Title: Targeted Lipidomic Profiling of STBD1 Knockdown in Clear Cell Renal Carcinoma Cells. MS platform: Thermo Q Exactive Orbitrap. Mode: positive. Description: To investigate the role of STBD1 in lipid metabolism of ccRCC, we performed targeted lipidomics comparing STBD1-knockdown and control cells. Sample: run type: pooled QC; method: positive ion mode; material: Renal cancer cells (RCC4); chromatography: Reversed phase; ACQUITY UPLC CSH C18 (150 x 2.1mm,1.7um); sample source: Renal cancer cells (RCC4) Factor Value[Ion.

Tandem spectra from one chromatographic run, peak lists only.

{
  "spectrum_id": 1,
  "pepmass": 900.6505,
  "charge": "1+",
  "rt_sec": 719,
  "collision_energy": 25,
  "MZ": [165.001, 184.074, 832.664, 854.624],
  "rel_int": [6, 7, 100, 6]
}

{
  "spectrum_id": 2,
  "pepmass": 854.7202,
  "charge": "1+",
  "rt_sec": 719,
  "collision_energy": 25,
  "MZ": [86.097, 104.993, 146.982, 162.955, 184.074, 252.269, 264.269, 268.722, 282.278, 578.853, 578.931, 612.607, 612.689, 630.617, 792.669, 795.533],
  "rel_int": [3, 3, 3, 3, 13, 10, 100, 3, 10, 4, 5, 14, 2, 31, 17, 3]
}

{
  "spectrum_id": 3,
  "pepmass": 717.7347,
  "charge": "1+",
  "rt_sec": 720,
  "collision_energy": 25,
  "MZ": [84.082, 125.108, 196.145, 522.598, 548.614, 593.635, 674.692, 717.732],
  "rel_int": [4, 99, 3, 6, 2, 100, 6, 13]
}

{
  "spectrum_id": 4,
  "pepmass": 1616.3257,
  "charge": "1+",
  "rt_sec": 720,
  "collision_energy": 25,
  "MZ": [89.628, 89.739, 92.518, 92.630, 97.480, 806.648, 807.651, 832.664, 833.667],
  "rel_int": [4, 5, 5, 6, 3, 85, 80, 89, 100]
}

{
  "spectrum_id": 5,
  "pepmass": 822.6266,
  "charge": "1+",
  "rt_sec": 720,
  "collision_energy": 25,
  "MZ": [81.071, 86.097, 111.117, 120.966, 146.982, 164.009, 184.074, 185.077, 187.803, 248.752, 264.269, 350.056, 441.240, 659.596, 681.581, 687.231, 763.554, 779.559, 822.621],
  "rel_int": [1, 2, 1, 11, 2, 26, 15, 2, 1, 1, 2, 1, 1, 7, 16, 1, 3, 9, 100]
}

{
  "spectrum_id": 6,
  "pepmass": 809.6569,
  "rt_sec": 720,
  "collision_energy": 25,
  "MZ": [81.892, 86.097, 89.956, 89.962, 146.982, 184.074, 264.270, 548.551, 626.587, 647.626, 750.579, 809.658],
  "rel_int": [1, 2, 2, 5, 1, 2, 2, 1, 5, 1, 4, 100]
}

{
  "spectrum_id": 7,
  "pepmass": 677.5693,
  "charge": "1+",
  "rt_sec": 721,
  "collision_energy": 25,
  "MZ": [120.033, 148.085, 313.931, 417.007, 577.175, 677.570],
  "rel_int": [1, 1, 1, 1, 1, 100]
}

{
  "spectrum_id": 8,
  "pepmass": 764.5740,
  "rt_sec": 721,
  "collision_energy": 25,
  "MZ": [102.128, 184.073, 214.144, 578.924],
  "rel_int": [100, 12, 2, 3]
}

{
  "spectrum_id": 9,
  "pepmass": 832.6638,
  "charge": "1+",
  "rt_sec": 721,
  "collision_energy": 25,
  "MZ": [184.073, 208.161, 832.664],
  "rel_int": [1, 1, 100]
}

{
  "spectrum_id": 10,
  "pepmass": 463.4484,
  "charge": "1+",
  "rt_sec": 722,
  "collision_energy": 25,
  "MZ": [407.384, 463.449],
  "rel_int": [1, 100]
}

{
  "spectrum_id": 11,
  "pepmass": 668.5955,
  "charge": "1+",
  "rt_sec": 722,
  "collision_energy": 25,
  "MZ": [668.359, 668.596, 668.829],
  "rel_int": [1, 100, 1]
}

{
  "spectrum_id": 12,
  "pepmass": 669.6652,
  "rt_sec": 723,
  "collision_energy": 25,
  "MZ": [148.076, 522.597, 651.579],
  "rel_int": [100, 57, 6]
}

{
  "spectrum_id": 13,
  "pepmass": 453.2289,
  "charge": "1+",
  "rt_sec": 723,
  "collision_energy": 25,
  "MZ": [102.128, 193.140, 317.852, 348.161, 381.756],
  "rel_int": [100, 3, 3, 3, 3]
}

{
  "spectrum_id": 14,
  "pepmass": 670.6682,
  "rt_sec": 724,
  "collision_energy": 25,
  "MZ": [134.074, 148.076, 149.079, 267.734, 303.157, 500.364, 511.600, 522.596, 523.601, 616.173],
  "rel_int": [6, 100, 28, 6, 7, 6, 7, 9, 61, 6]
}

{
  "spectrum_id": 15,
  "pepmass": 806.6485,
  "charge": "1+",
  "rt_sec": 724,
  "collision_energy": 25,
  "MZ": [806.334, 806.648, 806.899, 806.961],
  "rel_int": [1, 100, 1, 1]
}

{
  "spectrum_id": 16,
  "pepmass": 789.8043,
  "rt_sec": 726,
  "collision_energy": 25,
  "MZ": [86.097, 184.073, 185.077, 207.161, 565.642, 789.803],
  "rel_int": [3, 100, 5, 2, 2, 20]
}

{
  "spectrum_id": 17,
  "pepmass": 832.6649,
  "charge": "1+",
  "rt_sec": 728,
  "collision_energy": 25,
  "MZ": [184.074, 208.161, 832.664],
  "rel_int": [1, 1, 100]
}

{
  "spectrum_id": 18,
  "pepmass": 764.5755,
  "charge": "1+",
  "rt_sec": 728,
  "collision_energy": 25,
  "MZ": [102.128, 184.074],
  "rel_int": [100, 8]
}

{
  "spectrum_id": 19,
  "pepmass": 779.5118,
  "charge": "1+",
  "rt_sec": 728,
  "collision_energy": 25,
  "MZ": [354.957, 356.435, 413.360, 436.249, 779.509],
  "rel_int": [1, 1, 1, 1, 100]
}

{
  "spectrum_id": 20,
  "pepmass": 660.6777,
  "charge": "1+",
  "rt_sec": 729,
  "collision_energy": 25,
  "MZ": [95.086, 109.102, 111.092, 131.003, 139.087, 163.196, 165.171, 296.331, 522.597, 534.598, 591.619, 660.678],
  "rel_int": [1, 1, 1, 1, 19, 1, 1, 1, 8, 5, 1, 100]
}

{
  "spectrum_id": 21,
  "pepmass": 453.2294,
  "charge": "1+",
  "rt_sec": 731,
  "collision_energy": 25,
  "MZ": [95.086, 96.009, 102.128, 106.141],
  "rel_int": [3, 2, 100, 2]
}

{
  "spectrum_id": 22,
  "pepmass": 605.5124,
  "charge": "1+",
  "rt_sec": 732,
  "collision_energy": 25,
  "MZ": [136.892, 186.839, 489.427, 525.468, 564.335, 605.511],
  "rel_int": [3, 3, 3, 3, 3, 100]
}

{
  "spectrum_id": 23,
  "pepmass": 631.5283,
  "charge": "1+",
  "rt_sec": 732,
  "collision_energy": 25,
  "MZ": [180.863, 262.252, 263.257, 264.268, 265.273, 375.292, 515.216, 603.053, 631.528],
  "rel_int": [2, 13, 10, 3, 4, 2, 2, 2, 100]
}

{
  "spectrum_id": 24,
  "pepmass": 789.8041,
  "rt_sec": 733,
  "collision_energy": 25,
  "MZ": [86.097, 184.073, 185.077, 207.161, 565.641, 789.803],
  "rel_int": [5, 100, 3, 3, 2, 21]
}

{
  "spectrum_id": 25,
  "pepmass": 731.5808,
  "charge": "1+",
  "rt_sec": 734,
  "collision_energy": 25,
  "MZ": [112.032, 181.083, 184.074, 339.290, 340.296, 475.341, 577.119, 591.624, 731.582],
  "rel_int": [4, 9, 5, 6, 6, 10, 6, 6, 100]
}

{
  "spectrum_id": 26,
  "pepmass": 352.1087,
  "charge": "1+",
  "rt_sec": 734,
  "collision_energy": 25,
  "MZ": [102.128, 223.016, 267.914],
  "rel_int": [100, 6, 5]
}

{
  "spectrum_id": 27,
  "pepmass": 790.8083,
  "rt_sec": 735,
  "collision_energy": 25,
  "MZ": [86.097, 123.092, 184.074, 185.077, 207.161, 208.145, 225.172, 566.643, 605.555, 716.722, 790.808],
  "rel_int": [4, 2, 100, 9, 3, 2, 3, 3, 5, 2, 35]
}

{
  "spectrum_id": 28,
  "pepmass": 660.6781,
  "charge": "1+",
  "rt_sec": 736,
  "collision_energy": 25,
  "MZ": [111.092, 139.087, 165.173, 296.333, 522.598, 534.598, 591.618, 660.677],
  "rel_int": [1, 15, 1, 1, 7, 4, 1, 100]
}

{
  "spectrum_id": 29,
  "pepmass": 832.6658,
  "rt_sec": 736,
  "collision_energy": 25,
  "MZ": [144.928, 174.873, 184.073, 186.080, 299.064, 302.730, 355.074, 385.275, 448.363, 481.900, 832.664],
  "rel_int": [1, 1, 5, 1, 2, 1, 2, 2, 1, 1, 100]
}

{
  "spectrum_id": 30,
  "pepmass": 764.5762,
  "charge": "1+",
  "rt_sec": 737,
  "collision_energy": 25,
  "MZ": [102.128, 184.074, 640.615],
  "rel_int": [100, 6, 2]
}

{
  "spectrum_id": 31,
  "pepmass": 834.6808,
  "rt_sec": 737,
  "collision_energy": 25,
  "MZ": [184.074, 747.494, 834.679],
  "rel_int": [1, 1, 100]
}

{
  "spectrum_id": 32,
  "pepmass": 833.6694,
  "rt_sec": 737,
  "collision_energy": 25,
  "MZ": [121.896, 184.074, 355.070, 574.317, 578.927, 709.633, 766.986, 799.924, 824.881, 833.667],
  "rel_int": [1, 5, 3, 1, 4, 1, 1, 1, 1, 100]
}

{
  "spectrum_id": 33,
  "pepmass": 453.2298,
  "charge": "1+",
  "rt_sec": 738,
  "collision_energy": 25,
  "MZ": [95.086, 102.128, 379.173, 409.785],
  "rel_int": [4, 100, 3, 3]
}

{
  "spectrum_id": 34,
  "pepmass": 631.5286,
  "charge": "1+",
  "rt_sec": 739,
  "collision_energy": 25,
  "MZ": [140.959, 262.254, 314.218, 453.448, 467.954, 631.526],
  "rel_int": [4, 8, 5, 5, 4, 100]
}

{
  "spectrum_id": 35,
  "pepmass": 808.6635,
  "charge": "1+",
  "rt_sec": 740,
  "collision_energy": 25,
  "MZ": [146.982, 184.073, 202.170, 625.520, 801.989, 808.664],
  "rel_int": [1, 6, 1, 1, 1, 100]
}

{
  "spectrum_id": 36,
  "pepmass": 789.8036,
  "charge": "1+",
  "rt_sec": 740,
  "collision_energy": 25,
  "MZ": [86.097, 123.092, 184.074, 185.077, 207.160, 208.145, 225.171, 548.615, 565.640, 715.718, 789.804],
  "rel_int": [4, 4, 100, 7, 6, 4, 4, 2, 7, 4, 55]
}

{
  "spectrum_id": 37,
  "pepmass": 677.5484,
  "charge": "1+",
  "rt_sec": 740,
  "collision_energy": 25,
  "MZ": [323.876, 653.390, 659.680, 677.549],
  "rel_int": [2, 2, 3, 100]
}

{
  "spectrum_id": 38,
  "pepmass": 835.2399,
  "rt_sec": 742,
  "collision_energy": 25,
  "MZ": [91.058, 149.045, 167.056, 221.084, 225.043, 239.095, 240.096, 241.093, 285.010, 287.007, 299.062, 300.062, 301.060, 302.060, 355.070, 356.071, 357.068, 358.069, 359.029, 360.029, 361.026, 362.027],
  "rel_int": [46, 18, 46, 16, 29, 73, 37, 27, 26, 16, 83, 54, 49, 21, 93, 100, 91, 52, 26, 28, 29, 15]
}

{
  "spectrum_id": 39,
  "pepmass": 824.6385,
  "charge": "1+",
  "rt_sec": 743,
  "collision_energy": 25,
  "MZ": [85.899, 102.128, 146.982, 184.074, 232.817, 256.263, 292.086, 445.809, 511.345, 528.042, 584.797, 636.400, 641.608, 659.833, 693.478, 756.782, 765.591, 824.639],
  "rel_int": [2, 3, 3, 6, 2, 2, 2, 2, 2, 2, 2, 2, 10, 2, 2, 2, 10, 100]
}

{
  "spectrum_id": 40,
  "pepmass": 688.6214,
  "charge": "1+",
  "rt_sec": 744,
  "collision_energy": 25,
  "MZ": [89.060, 133.086, 313.310, 356.326, 363.026, 688.622],
  "rel_int": [1, 2, 1, 1, 1, 100]
}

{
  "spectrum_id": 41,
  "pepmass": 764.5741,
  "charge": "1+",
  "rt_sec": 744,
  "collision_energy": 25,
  "MZ": [102.128, 184.073],
  "rel_int": [100, 4]
}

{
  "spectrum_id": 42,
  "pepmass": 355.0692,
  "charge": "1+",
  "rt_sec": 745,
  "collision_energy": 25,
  "MZ": [91.058, 94.873, 95.086, 114.074, 268.979, 285.010, 355.070],
  "rel_int": [73, 5, 5, 7, 8, 95, 100]
}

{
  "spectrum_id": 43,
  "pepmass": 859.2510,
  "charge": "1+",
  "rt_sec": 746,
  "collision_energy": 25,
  "MZ": [139.097, 144.144, 148.162, 187.219, 537.078, 677.510, 827.153],
  "rel_int": [84, 80, 76, 88, 91, 87, 100]
}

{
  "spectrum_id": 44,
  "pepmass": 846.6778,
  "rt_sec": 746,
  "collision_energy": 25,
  "MZ": [86.097, 94.069, 94.076, 184.073, 661.615, 846.680],
  "rel_int": [3, 1, 5, 53, 4, 100]
}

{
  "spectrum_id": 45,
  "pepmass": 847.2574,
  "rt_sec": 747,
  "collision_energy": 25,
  "MZ": [86.097, 94.075, 125.000, 183.224, 184.073, 185.077, 237.964, 333.304, 355.070, 503.212, 614.043, 662.618],
  "rel_int": [5, 4, 2, 2, 100, 10, 2, 2, 3, 2, 2, 7]
}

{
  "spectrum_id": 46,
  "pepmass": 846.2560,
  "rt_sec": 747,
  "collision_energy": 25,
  "MZ": [86.097, 94.069, 94.076, 184.073, 355.070, 661.617],
  "rel_int": [4, 5, 15, 100, 3, 9]
}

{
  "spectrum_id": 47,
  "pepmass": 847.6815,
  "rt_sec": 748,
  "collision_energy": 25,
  "MZ": [86.097, 172.917, 184.074, 185.078, 211.923, 359.955, 448.966, 662.620, 667.618, 753.092, 847.683],
  "rel_int": [1, 1, 26, 2, 1, 1, 1, 2, 1, 1, 100]
}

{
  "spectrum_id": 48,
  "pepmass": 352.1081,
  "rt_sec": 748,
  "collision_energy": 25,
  "MZ": [90.204, 97.480, 102.128, 137.893],
  "rel_int": [4, 10, 100, 3]
}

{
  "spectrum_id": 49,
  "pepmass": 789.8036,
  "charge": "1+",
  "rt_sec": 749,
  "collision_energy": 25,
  "MZ": [84.081, 86.097, 123.092, 125.000, 184.074, 185.077, 194.129, 207.161, 208.145, 225.171, 268.215, 522.600, 548.614, 565.640, 715.719, 789.804],
  "rel_int": [3, 3, 6, 2, 76, 7, 3, 11, 9, 6, 2, 3, 4, 12, 9, 100]
}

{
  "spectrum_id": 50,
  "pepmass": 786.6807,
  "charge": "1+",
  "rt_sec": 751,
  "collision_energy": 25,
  "MZ": [82.995, 86.097, 158.908, 184.074, 217.132, 284.294, 429.793, 606.615, 679.731],
  "rel_int": [2, 3, 2, 100, 2, 3, 2, 12, 3]
}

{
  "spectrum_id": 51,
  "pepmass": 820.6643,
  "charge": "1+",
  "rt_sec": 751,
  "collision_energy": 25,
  "MZ": [184.073, 205.171, 820.664],
  "rel_int": [2, 1, 100]
}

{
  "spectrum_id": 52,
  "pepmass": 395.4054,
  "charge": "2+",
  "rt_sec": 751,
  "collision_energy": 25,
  "MZ": [97.482, 133.492, 138.545, 337.241, 386.892, 387.395, 395.406, 584.728, 608.395, 620.093],
  "rel_int": [39, 4, 4, 5, 100, 24, 95, 5, 5, 5]
}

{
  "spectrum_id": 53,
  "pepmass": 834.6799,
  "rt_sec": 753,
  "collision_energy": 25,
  "MZ": [91.058, 149.045, 167.056, 221.084, 225.043, 239.095, 240.096, 241.092, 285.010, 287.008, 299.062, 300.063, 301.060, 355.070, 356.071, 357.068, 358.068, 359.029, 360.029, 361.026, 417.035, 834.680],
  "rel_int": [32, 14, 31, 12, 17, 48, 17, 13, 17, 10, 55, 25, 30, 67, 43, 61, 11, 19, 11, 16, 10, 100]
}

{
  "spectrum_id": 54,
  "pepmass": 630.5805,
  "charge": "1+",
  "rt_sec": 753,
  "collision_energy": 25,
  "MZ": [152.140, 175.207, 228.283, 288.907, 492.581, 630.580],
  "rel_int": [1, 2, 2, 2, 2, 100]
}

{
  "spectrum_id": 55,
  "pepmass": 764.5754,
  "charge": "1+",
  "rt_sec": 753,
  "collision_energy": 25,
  "MZ": [102.128, 184.074],
  "rel_int": [100, 3]
}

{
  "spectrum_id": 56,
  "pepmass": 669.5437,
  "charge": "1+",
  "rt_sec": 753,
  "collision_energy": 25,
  "MZ": [198.197, 252.728, 264.268, 282.280, 283.283, 300.290, 301.294, 318.301, 633.639, 651.648, 669.543],
  "rel_int": [3, 3, 5, 8, 7, 7, 7, 5, 5, 33, 100]
}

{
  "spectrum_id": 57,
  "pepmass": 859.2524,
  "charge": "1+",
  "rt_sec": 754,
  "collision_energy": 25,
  "MZ": [80.948, 97.483, 99.332, 196.329],
  "rel_int": [19, 100, 18, 19]
}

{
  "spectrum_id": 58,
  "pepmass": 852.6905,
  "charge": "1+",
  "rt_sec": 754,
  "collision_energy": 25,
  "MZ": [86.097, 146.982, 184.074, 213.175, 259.778, 654.431, 711.627, 852.690],
  "rel_int": [1, 1, 13, 1, 1, 1, 1, 100]
}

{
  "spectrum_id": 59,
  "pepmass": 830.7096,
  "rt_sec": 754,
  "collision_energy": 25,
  "MZ": [97.102, 125.024, 184.073, 185.077, 229.959, 264.270, 265.253, 282.280, 300.291, 315.855, 318.301, 368.389, 390.328, 548.467, 632.631, 650.645, 668.656, 802.496],
  "rel_int": [4, 3, 87, 7, 5, 17, 8, 28, 25, 4, 13, 11, 3, 3, 14, 100, 31, 4]
}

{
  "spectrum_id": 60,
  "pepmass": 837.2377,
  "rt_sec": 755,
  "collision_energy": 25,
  "MZ": [75.872, 86.097, 91.058, 146.982, 167.056, 175.152, 184.073, 239.095, 299.062, 300.062, 301.061, 355.068, 356.069, 357.067, 358.068, 359.069, 578.994, 654.613, 688.620, 778.600],
  "rel_int": [26, 37, 42, 65, 33, 25, 42, 31, 40, 46, 55, 31, 47, 83, 45, 31, 99, 100, 27, 87]
}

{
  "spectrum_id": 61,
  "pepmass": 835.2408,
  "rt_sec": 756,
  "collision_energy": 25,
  "MZ": [91.058, 167.056, 225.043, 239.095, 240.096, 241.092, 285.010, 286.011, 287.008, 299.061, 300.064, 301.060, 302.060, 355.070, 356.071, 357.069, 358.066, 359.027, 360.028, 361.028, 362.027, 652.597],
  "rel_int": [50, 54, 23, 65, 37, 28, 28, 27, 21, 85, 55, 55, 20, 100, 87, 96, 53, 30, 21, 20, 19, 23]
}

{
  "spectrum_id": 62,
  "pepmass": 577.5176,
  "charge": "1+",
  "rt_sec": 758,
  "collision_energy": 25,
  "MZ": [81.070, 116.058, 184.870, 264.735, 577.518],
  "rel_int": [1, 1, 1, 1, 100]
}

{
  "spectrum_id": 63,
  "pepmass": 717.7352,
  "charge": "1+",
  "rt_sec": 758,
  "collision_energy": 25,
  "MZ": [84.082, 125.108, 165.934, 184.073, 196.144, 250.045, 251.147, 439.734, 593.635, 674.690, 682.912, 717.735],
  "rel_int": [5, 100, 2, 3, 5, 2, 2, 3, 98, 8, 4, 24]
}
